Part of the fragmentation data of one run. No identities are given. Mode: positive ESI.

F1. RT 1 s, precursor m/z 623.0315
idx	Product m/z	int
1	623.0317	100
2	558.0159	28
3	541.0052	11
4	540.0040	84
5	478.9814	4
6	477.9850	32
7	475.9890	19
8	457.9805	5
9	455.9831	16
10	415.9662	11
11	413.9706	12
12	395.9596	3
13	393.9641	17
14	353.9461	5
15	351.9520	8
16	331.9449	10
17	289.9308	6
18	287.9369	4

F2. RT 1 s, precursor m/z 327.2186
idx	Product m/z	int
1	327.2200	100
2	325.2032	34
3	278.9231	6
4	272.9344	5
5	253.1770	9
6	227.1597	5
7	204.8682	5
8	185.1008	5
9	175.0554	6
10	173.1082	5
11	159.0934	9
12	159.0564	8
13	145.0749	6
14	144.9657	6
15	107.0565	13
16	105.0402	5
17	91.0196	5
18	84.9266	7

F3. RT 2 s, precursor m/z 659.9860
idx	Product m/z	int
1	359.2097	11
2	358.2013	7
3	357.2336	10
4	357.1972	21
5	356.2086	10
6	355.2161	48
7	355.1799	31
8	354.2026	30
9	353.2013	71
10	344.2169	10
11	343.2167	31
12	342.2057	33
13	341.1977	100
14	340.1844	23
15	339.1827	25
16	327.2202	35
17	327.1763	6
18	325.2032	34

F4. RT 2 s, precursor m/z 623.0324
idx	Product m/z	int
1	623.0323	100
2	558.0153	26
3	541.0082	10
4	540.0040	87
5	477.9853	33
6	475.9902	19
7	457.9793	6
8	455.9820	18
9	415.9679	15
10	413.9714	14
11	393.9639	20
12	373.9558	4
13	353.9488	5
14	351.9513	7
15	331.9442	10
16	290.9158	4
17	289.9305	7
18	125.9638	4

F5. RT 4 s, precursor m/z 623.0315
idx	Product m/z	int
1	623.0319	100
2	559.0188	4
3	558.0154	28
4	541.0072	11
5	540.0039	88
6	477.9845	34
7	475.9889	19
8	457.9785	5
9	455.9832	18
10	415.9670	12
11	413.9701	15
12	393.9636	19
13	373.9571	5
14	351.9511	8
15	331.9427	9
16	329.9475	4
17	289.9307	6
18	269.9224	4

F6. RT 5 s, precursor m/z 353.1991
idx	Product m/z	int
1	353.1998	100
2	351.1879	11
3	331.9473	5
4	287.9304	7
5	284.9135	7
6	266.8987	6
7	247.9113	5
8	230.8761	11
9	210.9008	8
10	174.8746	11
11	145.0764	12
12	123.0165	7
13	84.9249	10

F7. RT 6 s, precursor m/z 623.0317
idx	Product m/z	int
1	623.0320	100
2	558.0156	30
3	541.0079	10
4	540.0049	91
5	477.9846	32
6	475.9900	18
7	457.9790	6
8	455.9829	16
9	415.9663	13
10	413.9707	12
11	395.9608	4
12	393.9630	18
13	353.9464	4
14	351.9508	8
15	331.9432	11
16	329.9470	4
17	289.9317	5
18	287.9355	4

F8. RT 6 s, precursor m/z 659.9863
idx	Product m/z	int
1	359.2556	9
2	359.2161	7
3	357.1982	22
4	356.2262	9
5	355.2157	28
6	355.1795	28
7	354.2074	23
8	353.1985	71
9	345.2262	16
10	344.2143	7
11	343.2154	29
12	342.2033	22
13	341.2001	100
14	340.1902	17
15	339.1854	20
16	327.2192	33
17	326.2126	8
18	325.2042	23

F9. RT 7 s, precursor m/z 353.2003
idx	Product m/z	int
1	353.1986	100
2	351.1794	12
3	312.8901	6
4	291.9378	5
5	271.9162	6
6	266.8954	8
7	247.9217	7
8	230.8739	7
9	174.8768	10
10	84.9269	5

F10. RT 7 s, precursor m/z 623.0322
idx	Product m/z	int
1	623.0322	100
2	559.0177	4
3	558.0162	29
4	541.0071	11
5	540.0048	83
6	478.9879	4
7	477.9864	32
8	475.9905	20
9	457.9797	6
10	455.9825	15
11	415.9666	11
12	413.9705	12
13	395.9600	4
14	393.9638	18
15	353.9451	4
16	351.9525	7
17	331.9431	7
18	289.9303	6

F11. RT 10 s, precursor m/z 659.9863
idx	Product m/z	int
1	359.2470	8
2	357.1938	20
3	356.2181	9
4	356.1886	8
5	355.2145	26
6	355.1815	31
7	354.2042	23
8	353.2010	60
9	345.2288	14
10	344.2157	11
11	343.2138	35
12	342.2040	21
13	341.1983	100
14	340.1870	12
15	339.1808	26
16	327.2199	26
17	326.2013	8
18	325.2031	21

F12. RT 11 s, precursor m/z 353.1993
idx	Product m/z	int
1	353.2009	100
2	311.9465	6
3	288.9221	9
4	266.8951	7
5	254.9034	6
6	248.8877	7
7	229.9116	9
8	204.9543	6
9	175.0974	6
10	174.8779	15
11	135.0907	6
12	105.0396	8
13	90.9445	6
14	84.9249	12

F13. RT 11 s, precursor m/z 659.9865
idx	Product m/z	int
1	359.2086	8
2	357.1960	44
3	355.2155	50
4	355.1808	29
5	354.2010	20
6	353.2001	100
7	345.2275	22
8	344.2236	13
9	343.2126	32
10	342.2019	24
11	341.1989	97
12	340.1852	24
13	339.1847	24
14	328.2200	9
15	327.2170	52
16	327.1857	11
17	326.2108	12
18	325.2038	20

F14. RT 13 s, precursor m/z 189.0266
idx	Product m/z	int
1	172.0618	9
2	169.0787	7
3	166.9615	8
4	165.0131	8
5	147.0004	18
6	144.9619	7
7	138.0169	8
8	137.0141	64
9	136.0362	17
10	128.9871	15
11	127.9890	11
12	121.0021	11
13	119.0023	100
14	110.9848	12
15	101.9885	11
16	100.9888	94
17	84.9909	9
18	82.9748	37

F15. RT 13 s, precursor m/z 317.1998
idx	Product m/z	int
1	258.9477	12
2	246.9995	11
3	229.9859	11
4	228.9890	18
5	220.9633	14
6	219.9662	23
7	218.9663	100
8	200.9541	48
9	190.9691	39
10	183.9453	13
11	182.9420	25
12	164.9684	15
13	162.9706	19
14	154.9426	17
15	138.9450	16
16	126.9455	11
17	108.9343	12
18	90.9431	13

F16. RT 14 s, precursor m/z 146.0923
idx	Product m/z	int
1	146.0926	100
2	144.0764	44
3	128.0434	12
4	88.0142	5
5	87.0106	91
6	60.0449	4

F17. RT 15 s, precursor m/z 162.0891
idx	Product m/z	int
1	162.0889	100
2	160.0728	24
3	117.0829	5
4	116.0778	69
5	115.0646	3
6	114.0627	14
7	103.0083	9
8	102.0607	13
9	96.0481	4
10	84.9944	9

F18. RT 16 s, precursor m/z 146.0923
idx	Product m/z	int
1	146.0926	100
2	144.0770	36
3	129.0466	4
4	128.0421	6
5	121.9914	3
6	117.0476	4
7	104.8696	3
8	103.9800	3
9	103.9440	3
10	102.0606	9
11	101.0161	3
12	98.0455	3
13	88.0149	7
14	87.0109	62

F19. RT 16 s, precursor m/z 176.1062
idx	Product m/z	int
1	176.1058	24
2	174.0906	100
3	128.0787	14
4	117.0266	5
5	114.0629	6
6	112.0822	28
7	97.0566	13
8	88.9901	7
9	84.0460	4
10	82.0302	5

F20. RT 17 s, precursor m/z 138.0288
idx	Product m/z	int
1	138.0287	100
2	136.0134	3
3	119.0061	2
4	110.0304	16
5	110.0048	2
6	96.0120	9
7	95.0355	5
8	94.0326	53
9	93.0243	17
10	92.0167	40
11	80.0132	2
12	79.0063	9
13	77.9987	16
14	65.0015	4

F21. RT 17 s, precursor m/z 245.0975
idx	Product m/z	int
1	245.0977	46
2	230.0726	28
3	209.0734	11
4	199.0880	7
5	199.0526	6
6	187.0827	7
7	186.0792	100
8	185.0694	6
9	184.0632	26
10	183.0559	7
11	168.0673	7
12	163.0636	7
13	155.0573	8
14	153.0415	5
15	151.0617	9
16	150.0542	18
17	138.0513	7
18	137.0445	31

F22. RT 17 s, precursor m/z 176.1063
idx	Product m/z	int
1	176.1062	19
2	174.0904	100
3	161.0239	8
4	159.0619	5
5	158.0568	5
6	156.0771	5
7	146.0350	10
8	133.0256	4
9	128.0791	16
10	118.0358	7
11	117.0271	6
12	114.0618	5
13	112.0833	23
14	97.0561	14
15	96.0489	4
16	88.9920	7
17	84.0463	7

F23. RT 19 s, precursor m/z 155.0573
idx	Product m/z	int
1	155.0570	41
2	137.0451	10
3	111.0586	9
4	110.0533	67
5	109.0459	100
6	95.0276	19

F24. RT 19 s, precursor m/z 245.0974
idx	Product m/z	int
1	245.0975	51
2	230.0726	31
3	209.0731	13
4	199.0516	6
5	187.0813	8
6	186.0791	100
7	185.0702	9
8	184.0634	26
9	183.0547	8
10	163.0629	7
11	155.0571	9
12	153.0428	7
13	151.0619	8
14	150.0547	19
15	149.0449	5
16	138.0512	6
17	137.0447	24
18	84.9946	10

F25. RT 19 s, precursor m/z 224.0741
idx	Product m/z	int
1	183.0125	6
2	180.0790	11
3	179.0675	11
4	178.0645	100
5	176.0486	48
6	163.0402	13
7	162.0293	7
8	161.0238	19
9	153.0359	6
10	152.0507	6
11	151.0505	22
12	147.0413	21
13	146.0349	89
14	137.0339	12
15	135.0546	6
16	131.0210	8
17	118.0357	41
18	103.0234	7

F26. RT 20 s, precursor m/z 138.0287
idx	Product m/z	int
1	138.0289	100
2	136.0136	3
3	125.0215	4
4	120.0161	3
5	110.0304	16
6	96.0121	11
7	95.0356	3
8	94.0321	45
9	93.0238	16
10	92.0167	33
11	79.0056	4
12	77.9982	14
13	65.0001	5

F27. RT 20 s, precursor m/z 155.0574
idx	Product m/z	int
1	155.0574	53
2	137.0445	12
3	111.0590	9
4	110.0536	63
5	109.0459	100
6	95.0279	18
7	68.0125	4

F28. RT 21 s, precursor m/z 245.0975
idx	Product m/z	int
1	245.0972	46
2	230.0741	24
3	209.0730	10
4	199.0873	7
5	199.0507	5
6	187.0822	6
7	186.0793	100
8	185.0695	8
9	184.0626	31
10	183.0538	6
11	169.0500	5
12	155.0569	8
13	153.0412	6
14	151.0615	9
15	150.0533	19
16	138.0505	7
17	137.0443	30
18	110.0299	5

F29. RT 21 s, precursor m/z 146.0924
idx	Product m/z	int
1	146.0938	9
2	144.0549	100
3	143.0467	82
4	142.0394	12
5	129.0249	5
6	128.0226	18
7	127.0258	4
8	123.9872	8
9	118.0347	5
10	117.0286	16
11	116.0303	11
12	115.0259	20
13	105.0140	5
14	103.0233	17
15	91.0204	12
16	87.0121	8
17	77.0028	8

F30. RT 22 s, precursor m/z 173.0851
idx	Product m/z	int
1	155.0360	4
2	145.0595	10
3	144.0550	100
4	143.0468	19
5	130.0396	5
6	117.0399	6
7	112.0834	6
8	97.0582	4
9	88.0057	4

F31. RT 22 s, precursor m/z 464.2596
idx	Product m/z	int
1	464.2601	100
2	462.3013	6
3	405.2402	9
4	404.2362	35
5	387.2282	16
6	386.2253	31
7	368.2132	9
8	343.1786	8
9	342.2313	6
10	215.0872	7
11	207.1026	12
12	160.0128	8
13	152.0138	38
14	146.0907	6
15	146.0025	7
16	144.0411	8
17	133.0775	5
18	100.0445	7

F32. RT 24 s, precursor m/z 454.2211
idx	Product m/z	int
1	317.2016	18
2	300.1924	16
3	299.1881	68
4	281.1761	27
5	271.1917	29
6	263.1641	16
7	253.1794	23
8	227.1267	19
9	215.1250	19
10	211.1302	18
11	201.1072	13
12	199.1285	11
13	197.1129	14
14	183.0954	19
15	157.0766	12
16	137.9956	100
17	133.0744	17
18	121.0734	10

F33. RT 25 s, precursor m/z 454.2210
idx	Product m/z	int
1	300.1903	15
2	299.1884	56
3	282.1813	13
4	281.1741	28
5	271.1931	20
6	263.1654	15
7	253.1795	25
8	227.1260	25
9	215.1246	23
10	211.1305	20
11	201.1091	17
12	197.1120	14
13	183.0944	17
14	169.0778	14
15	145.0755	19
16	137.9961	100
17	133.0746	18
18	119.9829	19

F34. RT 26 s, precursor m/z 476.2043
idx	Product m/z	int
1	371.0616	5
2	354.9998	4
3	351.1853	6
4	340.1862	28
5	339.1839	100
6	198.0575	6
7	160.0742	8
8	159.9799	38
9	146.0931	7
10	127.0575	6
11	114.0244	7

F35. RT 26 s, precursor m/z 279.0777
idx	Product m/z	int
1	279.0769	14
2	213.0948	22
3	205.0271	4
4	204.0246	56
5	186.0126	29
6	155.9872	51
7	125.0623	6
8	124.0588	100
9	123.0513	4
10	122.0432	7
11	108.0142	57
12	92.0167	30

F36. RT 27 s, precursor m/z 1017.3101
idx	Product m/z	int
1	831.2256	4
2	830.2214	9
3	679.1581	9
4	651.1617	9
5	501.0971	8
6	500.0947	29
7	490.1098	5
8	474.1108	5
9	472.0994	11
10	332.1224	15
11	331.1187	77
12	322.0327	21
13	321.0286	100
14	295.0481	12
15	286.0938	6
16	153.0494	7
17	152.0461	69

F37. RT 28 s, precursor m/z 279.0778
idx	Product m/z	int
1	279.0770	14
2	213.0952	17
3	204.0248	56
4	186.0125	33
5	155.9872	42
6	125.0613	5
7	124.0589	100
8	122.0427	6
9	109.0170	4
10	108.0141	51
11	95.0275	6
12	92.0168	29

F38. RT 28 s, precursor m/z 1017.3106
idx	Product m/z	int
1	830.2225	11
2	679.1555	7
3	651.1595	9
4	501.0973	9
5	500.0942	28
6	498.0805	6
7	490.1081	5
8	474.1157	5
9	472.0994	11
10	332.1224	13
11	331.1186	74
12	322.0315	19
13	321.0288	100
14	295.0475	8
15	286.0936	5
16	178.0282	5
17	153.0486	6
18	152.0459	69

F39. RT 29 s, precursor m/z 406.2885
idx	Product m/z	int
1	406.2880	100
2	404.2705	6
3	404.2346	5
4	374.2594	9
5	372.2392	4
6	253.1789	4
7	239.1608	5
8	227.1239	5
9	225.1119	4
10	187.1284	4
11	187.0918	7
12	181.1010	4
13	169.0807	5
14	159.0575	4
15	157.0788	4
16	147.0885	4
17	131.0583	4
18	117.0397	5

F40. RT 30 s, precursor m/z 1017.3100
idx	Product m/z	int
1	830.2249	9
2	679.1569	7
3	651.1665	7
4	501.0992	8
5	500.0945	28
6	498.0795	9
7	490.1091	5
8	474.1146	4
9	472.0985	13
10	332.1215	17
11	331.1193	73
12	322.0325	16
13	321.0287	100
14	295.0469	10
15	286.0954	6
16	153.0499	7
17	152.0462	68

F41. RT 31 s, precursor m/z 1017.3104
idx	Product m/z	int
1	848.2340	7
2	831.2285	7
3	830.2287	10
4	669.1677	7
5	651.1584	12
6	501.0971	10
7	500.0934	25
8	498.0765	11
9	474.1143	7
10	472.0998	15
11	332.1219	19
12	331.1188	74
13	322.0307	17
14	321.0292	100
15	295.0492	13
16	286.0955	8
17	153.0500	7
18	152.0462	75

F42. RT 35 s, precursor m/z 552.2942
idx	Product m/z	int
1	552.2939	5
2	237.0785	14
3	236.0753	100
4	208.0783	18

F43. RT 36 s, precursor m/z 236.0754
idx	Product m/z	int
1	236.0744	19
2	208.0789	95
3	206.0620	13
4	190.0655	16
5	178.0646	100
6	177.0536	14
7	176.0491	75
8	163.0426	12
9	161.0239	14
10	160.0524	14
11	151.0517	73
12	147.0418	16
13	146.0358	81
14	132.0528	11
15	131.0202	21
16	118.0363	48
17	105.0365	11
18	103.0227	35

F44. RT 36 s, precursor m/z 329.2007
idx	Product m/z	int
1	311.1912	44
2	211.1301	44
3	197.1121	37
4	195.0972	52
5	183.0953	60
6	173.0743	54
7	171.0943	42
8	169.0786	59
9	159.0942	64
10	159.0555	44
11	157.0773	71
12	155.0606	45
13	147.0909	45
14	145.0750	100
15	143.0609	69
16	131.0576	74
17	119.0560	73
18	105.0390	91

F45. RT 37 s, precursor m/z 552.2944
idx	Product m/z	int
1	552.2932	5
2	237.0787	14
3	236.0754	100
4	208.0780	23

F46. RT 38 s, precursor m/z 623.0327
idx	Product m/z	int
1	623.0326	100
2	558.0153	25
3	541.0071	10
4	540.0040	74
5	477.9861	30
6	475.9916	16
7	455.9829	16
8	415.9662	8
9	413.9713	10
10	393.9631	14
11	353.9456	4
12	351.9510	5
13	331.9453	6
14	289.9308	5

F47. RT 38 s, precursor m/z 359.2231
idx	Product m/z	int
1	359.2205	38
2	205.1143	100
3	188.0861	25
4	176.0856	52
5	164.0831	58
6	162.0693	25
7	161.0739	43
8	149.0713	48
9	143.0588	19
10	135.0549	29
11	133.0745	63
12	131.0587	18
13	122.0684	31
14	109.0714	18
15	107.0546	20
16	107.0189	24
17	105.0379	26
18	93.0372	21

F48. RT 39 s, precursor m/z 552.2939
idx	Product m/z	int
1	552.2949	6
2	237.0786	13
3	236.0752	100
4	208.0779	21

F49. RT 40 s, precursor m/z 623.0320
idx	Product m/z	int
1	623.0308	100
2	558.0152	25
3	541.0072	8
4	540.0037	75
5	477.9848	30
6	475.9893	17
7	457.9785	5
8	455.9822	15
9	415.9651	10
10	413.9723	9
11	393.9639	15
12	351.9505	5
13	331.9450	9
14	289.9300	4
15	269.9232	4

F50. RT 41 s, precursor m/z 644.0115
idx	Product m/z	int
1	602.0031	6
2	373.1903	8
3	371.1797	5
4	343.2158	11
5	342.2012	8
6	341.1990	50
7	341.1655	5
8	340.1838	9
9	339.1823	36
10	329.2398	9
11	328.2263	25
12	327.2189	100
13	326.2082	18
14	325.2020	70
15	323.1936	5
16	313.1292	5
17	295.1389	8
18	236.0734	7

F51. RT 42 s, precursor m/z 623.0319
idx	Product m/z	int
1	623.0320	100
2	558.0156	29
3	541.0061	9
4	540.0035	95
5	478.9875	4
6	477.9849	35
7	475.9894	22
8	457.9791	6
9	455.9821	19
10	415.9661	13
11	413.9713	12
12	395.9591	4
13	393.9641	21
14	351.9517	9
15	331.9428	11
16	290.9143	5
17	289.9320	6
18	269.9242	4

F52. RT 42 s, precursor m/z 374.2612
idx	Product m/z	int
1	374.2593	86
2	372.1763	29
3	356.1836	43
4	355.1781	100
5	337.1649	20
6	311.1885	11
7	227.1225	10
8	211.1291	10
9	199.0978	10
10	187.1255	13
11	179.0694	10
12	159.0558	11
13	145.0763	15
14	133.0782	11
15	131.0573	10
16	129.0426	10
17	119.0551	10
18	93.0369	13

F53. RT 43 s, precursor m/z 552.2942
idx	Product m/z	int
1	552.2928	6
2	237.0785	14
3	236.0753	100
4	208.0784	20

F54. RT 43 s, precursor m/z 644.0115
idx	Product m/z	int
1	644.0092	21
2	622.0228	5
3	446.0170	4
4	343.2194	8
5	342.2004	7
6	341.1980	19
7	340.1890	12
8	339.1834	20
9	331.1404	5
10	329.2265	7
11	328.2224	23
12	327.2197	100
13	326.2055	24
14	325.2032	68

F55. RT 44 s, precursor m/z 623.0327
idx	Product m/z	int
1	623.0317	100
2	558.0149	25
3	541.0074	9
4	540.0041	84
5	477.9851	35
6	475.9887	18
7	457.9773	6
8	455.9829	16
9	415.9653	10
10	413.9716	12
11	393.9641	20
12	373.9569	4
13	351.9517	8
14	331.9439	9
15	290.9152	4
16	289.9312	7
17	269.9234	4
18	125.9632	5

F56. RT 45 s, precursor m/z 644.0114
idx	Product m/z	int
1	644.0100	35
2	434.1490	6
3	373.1858	7
4	371.1769	15
5	357.1912	9
6	343.2079	10
7	342.1981	15
8	341.1985	39
9	340.1927	7
10	339.1836	44
11	329.2350	8
12	328.2200	12
13	327.2200	100
14	326.2063	21
15	325.2034	99
16	324.1866	6
17	313.1347	6
18	295.1396	7

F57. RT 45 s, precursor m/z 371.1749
idx	Product m/z	int
1	371.1756	100
2	369.1942	7
3	356.1805	4
4	355.1747	41
5	354.1679	7
6	353.1641	34
7	337.1647	6
8	313.1766	5
9	266.8965	4
10	250.9617	4
11	249.9822	3
12	206.9179	3
13	188.8980	3
14	179.0621	4
15	169.0792	4
16	155.0584	4
17	100.9399	4
18	58.0256	5

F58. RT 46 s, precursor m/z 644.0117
idx	Product m/z	int
1	644.0069	16
2	373.1939	4
3	371.1728	9
4	343.2172	7
5	342.2094	5
6	341.1984	29
7	340.2023	5
8	339.1824	32
9	328.2229	16
10	327.2187	100
11	326.2046	11
12	325.2028	86

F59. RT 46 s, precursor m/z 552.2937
idx	Product m/z	int
1	552.2937	7
2	237.0785	12
3	236.0752	100
4	208.0783	19

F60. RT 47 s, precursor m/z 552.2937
idx	Product m/z	int
1	552.2936	5
2	237.0785	15
3	236.0752	100
4	208.0779	19

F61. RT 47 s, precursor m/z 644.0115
idx	Product m/z	int
1	644.0051	18
2	371.1779	13
3	357.1924	6
4	353.1979	4
5	343.2180	9
6	342.2037	8
7	341.2005	33
8	340.1862	11
9	339.1826	34
10	329.2285	8
11	329.2010	4
12	328.2213	30
13	327.2177	100
14	326.2038	14
15	325.2037	87
16	236.0828	11

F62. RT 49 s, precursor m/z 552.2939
idx	Product m/z	int
1	552.2933	5
2	237.0783	14
3	236.0753	100
4	208.0777	19

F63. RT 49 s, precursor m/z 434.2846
idx	Product m/z	int
1	434.2827	100
2	432.2558	7
3	432.2059	8
4	375.2585	6
5	375.2044	11
6	374.2592	66
7	373.1909	19
8	372.2512	7
9	356.2498	10
10	354.1647	8
11	237.1467	6
12	231.0798	7
13	211.0090	8
14	194.9203	8
15	183.0913	7
16	159.0941	7
17	105.0401	7
18	95.0172	7

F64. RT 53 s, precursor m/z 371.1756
idx	Product m/z	int
1	371.1745	100
2	369.1927	17
3	369.1578	17
4	356.1824	6
5	355.1797	56
6	354.1695	6
7	353.1639	23
8	341.1620	13
9	337.1652	26
10	313.1684	8
11	313.1294	21
12	311.9332	6
13	309.2109	6
14	307.9809	10
15	229.9065	6
16	223.0754	5
17	149.0746	5
18	105.0421	5

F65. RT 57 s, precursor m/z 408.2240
idx	Product m/z	int
1	408.2260	5
2	393.2136	5
3	392.2099	34
4	391.2152	25
5	390.2118	100
6	354.2330	10
7	119.0566	6

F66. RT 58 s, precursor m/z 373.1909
idx	Product m/z	int
1	373.1900	100
2	371.1755	96
3	356.1820	8
4	355.1774	38
5	354.1712	7
6	339.1864	7
7	337.1689	7
8	315.1484	10
9	314.1317	8
10	313.1296	39
11	295.1574	7
12	269.1724	7
13	213.1089	9
14	199.1277	7
15	161.0708	7
16	125.0671	6
17	119.0575	11
18	58.9221	9

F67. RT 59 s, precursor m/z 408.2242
idx	Product m/z	int
1	393.2136	4
2	392.2101	33
3	391.2156	26
4	390.2123	100
5	354.2333	8

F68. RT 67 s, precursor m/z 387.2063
idx	Product m/z	int
1	387.2064	100
2	385.2280	9
3	385.1881	17
4	372.1868	8
5	371.1737	31
6	357.1565	10
7	356.1813	16
8	355.1766	92
9	341.1644	6
10	337.1695	20
11	329.1615	6
12	329.1241	6
13	327.2179	27
14	326.1656	7
15	325.2055	24
16	325.1691	9
17	219.0826	7
18	145.0746	8

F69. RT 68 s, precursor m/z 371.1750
idx	Product m/z	int
1	371.1751	100
2	369.1938	6
3	369.1639	4
4	355.1791	23
5	354.1724	3
6	353.1645	6
7	337.1646	9
8	327.1792	2
9	290.9741	3
10	277.1524	3
11	248.9355	2
12	234.9557	2
13	228.9507	2
14	221.1169	3
15	161.1086	3
16	143.0594	2
17	142.0537	2
18	131.0571	2

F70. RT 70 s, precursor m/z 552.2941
idx	Product m/z	int
1	552.2940	100
2	534.2829	5
3	237.0784	9
4	236.0756	64
5	222.0582	3
6	208.0777	8

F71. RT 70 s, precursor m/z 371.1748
idx	Product m/z	int
1	371.1745	100
2	369.1918	6
3	369.1592	23
4	356.1801	5
5	355.1797	69
6	355.1411	8
7	353.1630	20
8	337.1661	22
9	313.1722	7
10	311.1927	4
11	247.9199	6
12	195.0955	4
13	157.0744	4
14	131.0584	6
15	123.0517	4
16	120.9485	4
17	95.0517	4
18	93.0397	6

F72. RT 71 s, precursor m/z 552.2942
idx	Product m/z	int
1	552.2933	100
2	534.2816	5
3	237.0783	8
4	236.0752	55
5	222.0571	3
6	208.0784	7

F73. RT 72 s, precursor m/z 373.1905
idx	Product m/z	int
1	373.1895	100
2	371.2109	5
3	371.1733	24
4	357.1980	10
5	356.1810	11
6	355.1805	35
7	353.1640	4
8	339.1897	8
9	337.1666	7
10	327.1842	5
11	311.1905	5
12	159.0962	7
13	143.0634	4
14	133.0736	5
15	131.0580	4
16	123.0502	4
17	119.0563	4
18	58.9238	5

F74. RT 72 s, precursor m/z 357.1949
idx	Product m/z	int
1	357.1944	100
2	355.2145	12
3	355.1786	28
4	337.1663	3
5	253.1777	4
6	197.1136	7
7	183.0938	5
8	171.0974	3
9	169.0776	7
10	161.0748	3
11	159.0926	6
12	147.0925	3
13	145.0753	3
14	133.0741	4
15	131.0577	3
16	119.0564	3
17	95.0515	3
18	91.0210	5

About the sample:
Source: Sarcophyton glaucum
Mass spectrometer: maXis
Preparation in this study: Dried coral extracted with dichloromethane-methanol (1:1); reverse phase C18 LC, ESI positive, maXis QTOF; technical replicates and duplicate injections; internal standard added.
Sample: method: C18 reverse phase, ESI positive, maXis; material: soft coral crude extract; strain: S. glaucum clade F; extract: dichloromethane-methanol (1:1); latitude and longitude as deposited: 7.27 N, 134.53 E; setting: Short Drop-Off
Project: Sarcophyton coral samples from Palau
Keywords: Sarcophyton, cembrane, cembranoid, terpene, diterpene, Palau
